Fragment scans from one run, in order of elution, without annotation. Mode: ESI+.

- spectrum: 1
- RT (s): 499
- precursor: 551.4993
m/z,I(rel)
123.0046,19
137.0224,8
177.0593,6
181.0567,6
195.0719,8
237.0890,7
255.0978,15
277.1249,6
293.1566,10
295.0952,8
297.1155,7
309.1134,14
309.1511,9
369.2890,6
377.2182,7
548.6170,7
549.3614,13
551.4984,999

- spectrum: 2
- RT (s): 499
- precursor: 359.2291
m/z,I(rel)
123.0020,36
137.0589,38
139.0384,37
153.0221,44
209.0533,44
267.1381,39
357.1326,38
357.2498,71
359.2275,999

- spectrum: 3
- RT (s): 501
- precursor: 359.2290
m/z,I(rel)
87.9773,50
95.0423,46
123.0034,30
123.0454,50
137.0190,40
193.0635,29
198.0575,31
249.0920,34
357.1861,27
357.2470,77
357.2846,35
359.2276,999

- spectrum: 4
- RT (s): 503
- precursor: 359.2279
m/z,I(rel)
87.9791,29
107.9263,36
109.0266,30
123.0043,27
123.0398,28
183.0342,39
277.0888,30
316.9301,27
357.2435,34
359.2285,999

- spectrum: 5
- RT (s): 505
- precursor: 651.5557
m/z,I(rel)
121.0625,12
123.0048,18
181.0554,23
183.0360,15
195.0731,13
197.0497,22
223.0708,17
235.1059,14
237.0894,23
239.1250,13
295.1286,14
309.1462,12
337.1479,15
345.1382,13
649.3536,13
649.4075,13
649.4528,15
651.5546,999

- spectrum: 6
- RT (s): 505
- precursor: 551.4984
m/z,I(rel)
123.0032,47
237.0858,44
549.3267,35
549.4821,870
551.4984,999

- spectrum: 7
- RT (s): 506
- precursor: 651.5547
m/z,I(rel)
209.0521,6
237.0885,6
649.4484,7
651.5546,999

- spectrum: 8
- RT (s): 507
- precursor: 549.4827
m/z,I(rel)
122.0596,14
123.0045,40
163.0431,14
173.0499,25
181.0503,15
195.0741,19
197.0576,15
237.0899,22
279.1092,15
296.3181,17
307.1371,28
321.1888,15
339.1268,15
381.1786,17
547.3495,42
547.3893,26
547.4442,14
549.4828,999

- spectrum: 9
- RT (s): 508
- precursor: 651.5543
m/z,I(rel)
651.5542,999

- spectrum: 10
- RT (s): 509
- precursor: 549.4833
m/z,I(rel)
123.0024,61
124.0118,25
139.0384,24
148.0511,24
177.0576,26
195.0710,26
197.0510,24
209.0533,23
298.3267,26
305.1613,24
307.1366,30
323.1312,26
351.1956,21
363.2342,23
546.4088,32
547.2851,38
547.3617,32
549.4825,999

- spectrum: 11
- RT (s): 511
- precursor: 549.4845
m/z,I(rel)
123.0044,116
179.0359,31
181.0535,79
193.0583,31
197.0499,54
209.0542,36
237.0872,53
251.1051,35
255.0977,35
256.1071,32
277.1638,29
298.3311,29
307.1024,31
319.1073,29
547.3177,47
547.3618,47
547.3885,50
549.4817,999

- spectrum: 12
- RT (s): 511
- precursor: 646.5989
m/z,I(rel)
197.0506,44
283.2454,999
284.2502,220
311.2779,307
312.2817,70

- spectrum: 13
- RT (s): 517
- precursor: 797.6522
m/z,I(rel)
132.1036,90
133.1079,39
137.0772,20
138.0561,53
237.0870,39
239.1013,22
251.0724,30
271.0971,22
341.1413,22
365.1762,25
409.2416,20
413.1698,22
423.2261,22
713.3837,23
794.6553,26
795.4334,24
795.5557,27
797.6523,999

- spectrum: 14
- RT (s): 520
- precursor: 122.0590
m/z,I(rel)
76.9914,35
77.9942,38
79.0090,158
93.0142,26
94.0208,51
95.0088,26
105.0037,116
106.0242,130
107.0327,228
120.0441,126
122.0588,999

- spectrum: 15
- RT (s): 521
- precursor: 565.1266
m/z,I(rel)
179.0419,5
193.0546,5
257.9723,6
276.8884,6
318.9048,10
331.9152,7
361.9275,7
423.9562,8
436.9641,74
437.9683,35
438.9621,11
439.9690,8
469.9539,10
529.8997,5
562.3875,7
563.1099,16
563.3625,6
565.1263,999

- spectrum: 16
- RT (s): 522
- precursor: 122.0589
m/z,I(rel)
76.9915,29
79.0081,145
80.0153,26
81.0238,54
83.0162,27
92.0058,29
95.0047,49
105.0037,35
106.0249,300
107.0319,245
108.0343,41
120.0428,111
122.0590,999

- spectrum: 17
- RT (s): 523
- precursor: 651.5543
m/z,I(rel)
181.0536,23
186.9688,39
255.1159,30
268.9806,52
269.2325,29
283.2458,70
293.0856,31
297.2618,28
551.1130,28
565.1266,486
566.1283,468
567.1223,386
568.1241,65
569.1256,33
581.1414,23
649.2247,36
649.5390,43
651.5546,999

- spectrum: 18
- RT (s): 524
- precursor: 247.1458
m/z,I(rel)
107.0202,74
124.0494,999
125.0533,105
148.0543,232
164.8912,40
165.0822,57

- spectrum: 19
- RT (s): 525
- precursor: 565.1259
m/z,I(rel)
104.9519,425
166.9781,31
172.9503,148
186.9672,757
209.0550,32
254.9629,339
268.2545,32
268.9792,286
318.9039,35
436.9610,82
437.9743,32
563.3551,41
565.1267,999

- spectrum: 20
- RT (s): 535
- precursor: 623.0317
m/z,I(rel)
186.9667,52
254.9630,56
289.9250,51
290.9106,41
329.9440,51
331.9415,109
351.9471,71
393.9589,235
413.9685,185
415.9623,131
455.9808,201
457.9757,75
475.9864,212
477.9815,284
540.0025,966
541.0107,122
558.0113,277
623.0338,999

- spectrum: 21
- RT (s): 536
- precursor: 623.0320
m/z,I(rel)
269.9220,43
287.9308,54
289.9273,42
290.9098,58
331.9393,80
352.9326,50
393.9613,217
395.9589,63
413.9679,95
415.9624,95
455.9826,191
457.9773,57
475.9854,234
477.9828,328
540.0030,999
541.0100,113
558.0114,354
623.0311,900

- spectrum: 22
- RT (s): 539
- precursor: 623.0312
m/z,I(rel)
287.9303,57
289.9244,58
290.9095,49
291.9233,44
331.9406,74
351.9449,71
353.9426,43
393.9630,159
413.9668,88
415.9643,104
455.9801,173
475.9869,181
477.9842,310
478.9864,44
540.0028,961
541.0051,88
558.0151,300
623.0317,999

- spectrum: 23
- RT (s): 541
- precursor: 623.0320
m/z,I(rel)
269.9170,36
289.9265,58
331.9408,80
333.9361,37
351.9488,48
393.9610,164
395.9546,39
413.9655,143
415.9639,120
455.9796,133
457.9783,38
475.9883,178
477.9842,256
540.0028,804
541.0073,95
558.0148,298
623.0317,999

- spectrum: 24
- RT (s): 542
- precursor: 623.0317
m/z,I(rel)
289.9259,46
291.9234,43
331.9393,110
351.9476,73
353.9461,44
393.9602,166
413.9691,130
415.9639,125
455.9802,180
457.9762,72
475.9872,193
477.9839,346
540.0026,972
541.0056,111
558.0151,269
623.0310,999

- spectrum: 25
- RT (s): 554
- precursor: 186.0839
m/z,I(rel)
82.0185,92
96.9671,204
98.9615,92
101.9079,111
116.9340,112
119.9234,100
120.9713,162
122.9659,210
132.9629,117
138.9813,273
139.9952,93
140.9794,999
145.9851,121
158.9927,151
162.9867,128
163.9992,494
181.0007,133
186.0847,490

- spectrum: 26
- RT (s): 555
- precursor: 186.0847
m/z,I(rel)
60.9372,80
82.0192,122
101.9082,124
104.9523,100
116.9329,140
119.9230,67
120.9713,205
122.9657,168
132.9630,77
138.9831,440
140.9799,999
145.9855,234
152.9710,87
158.9944,192
162.9881,123
163.9994,669
180.9995,240
186.0856,582

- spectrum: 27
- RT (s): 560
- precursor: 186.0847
m/z,I(rel)
60.9366,97
82.0209,106
96.9652,158
98.9599,125
102.9565,81
116.9362,83
120.9687,225
122.9667,149
138.9840,999
139.9928,93
140.9792,838
144.9742,91
145.9899,91
158.9935,249
162.9857,299
163.9971,440
181.0009,602
186.0847,409

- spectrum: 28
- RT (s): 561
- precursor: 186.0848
m/z,I(rel)
60.9357,153
82.0212,265
96.9649,249
98.9336,106
104.9500,131
116.9337,172
118.9895,192
120.9703,412
122.9660,98
137.0017,157
138.9837,999
140.9796,844
145.9849,283
158.9954,143
162.9886,381
163.9982,567
181.0000,583
186.0847,793

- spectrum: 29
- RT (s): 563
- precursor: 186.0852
m/z,I(rel)
82.0193,139
96.9651,221
100.9761,122
102.9564,181
116.9325,131
120.9694,527
122.9653,215
132.9632,169
137.0040,146
138.9830,999
140.9796,951
144.9738,145
145.9853,172
158.9932,99
162.9894,197
163.9987,466
181.0005,663
186.0850,562

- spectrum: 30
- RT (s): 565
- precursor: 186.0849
m/z,I(rel)
78.9509,119
82.0185,130
96.9659,162
102.9565,223
116.9337,103
118.9874,94
120.9703,564
122.9665,161
131.9422,94
132.9633,86
138.9834,999
140.9799,725
144.9734,109
158.9939,187
162.9883,379
163.9976,400
180.9998,761
186.0842,779

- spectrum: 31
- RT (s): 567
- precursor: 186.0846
m/z,I(rel)
60.9368,80
82.0197,173
96.9649,234
98.9601,96
102.9552,102
116.9341,102
118.9906,143
120.9708,474
122.9648,107
137.0022,84
138.9832,999
140.9795,399
144.9736,147
145.9842,135
162.9869,357
163.9996,307
181.0000,589
186.0850,406

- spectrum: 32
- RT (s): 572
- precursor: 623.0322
m/z,I(rel)
289.9254,40
291.9222,42
331.9409,89
351.9489,65
373.9519,37
393.9617,150
395.9561,37
413.9673,116
415.9628,132
455.9804,136
457.9778,59
475.9880,183
477.9836,326
478.9831,40
540.0030,848
541.0052,93
558.0140,266
623.0323,999

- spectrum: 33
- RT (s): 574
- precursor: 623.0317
m/z,I(rel)
289.9267,76
331.9392,111
333.9368,36
351.9493,58
353.9431,38
393.9604,203
413.9687,115
415.9636,128
455.9820,171
457.9772,54
475.9881,175
477.9845,314
478.9835,43
540.0026,825
541.0052,95
558.0137,321
623.0316,999

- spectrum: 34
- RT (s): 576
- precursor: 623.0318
m/z,I(rel)
289.9267,66
290.9093,38
331.9396,83
351.9488,73
393.9612,202
413.9674,149
415.9639,116
455.9812,171
457.9762,41
475.9865,185
477.9836,343
540.0024,879
541.0052,113
558.0141,282
623.0316,999

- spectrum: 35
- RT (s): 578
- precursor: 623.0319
m/z,I(rel)
287.9304,41
289.9253,54
291.9219,40
331.9398,97
351.9480,53
353.9434,46
393.9590,150
413.9686,116
415.9635,122
455.9808,155
457.9778,43
475.9881,211
477.9832,321
540.0033,870
541.0045,90
558.0139,287
559.0163,41
623.0322,999

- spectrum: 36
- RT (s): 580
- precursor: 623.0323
m/z,I(rel)
289.9268,53
290.9092,38
331.9401,96
351.9479,71
353.9418,45
393.9606,185
413.9672,129
415.9651,103
455.9794,184
457.9763,61
475.9875,168
477.9838,347
478.9853,45
540.0031,938
541.0047,103
558.0144,307
623.0320,999

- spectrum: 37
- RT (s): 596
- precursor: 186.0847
m/z,I(rel)
82.0185,62
94.0207,56
96.9669,87
100.9753,81
102.9550,59
116.9323,144
118.9065,81
120.9696,448
122.9651,63
136.9171,103
138.9831,999
140.9795,194
144.9744,133
162.9877,201
164.0001,57
174.9581,61
180.9990,295
186.0840,665

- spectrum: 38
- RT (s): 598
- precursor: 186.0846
m/z,I(rel)
82.0192,146
83.0054,95
90.9036,82
95.0436,64
98.9620,119
109.0221,85
116.9352,170
119.9838,99
120.9689,143
128.0251,66
131.9378,86
137.0038,141
138.9829,999
140.9809,112
162.9868,336
164.0016,171
181.0009,311
186.0845,842

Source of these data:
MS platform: impact HD
Extract: methanol; C18 solid phase extraction
Material: culture supernatant (exometabolome)
Run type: medium control
Title: Pseudo-nitzschia multistriata
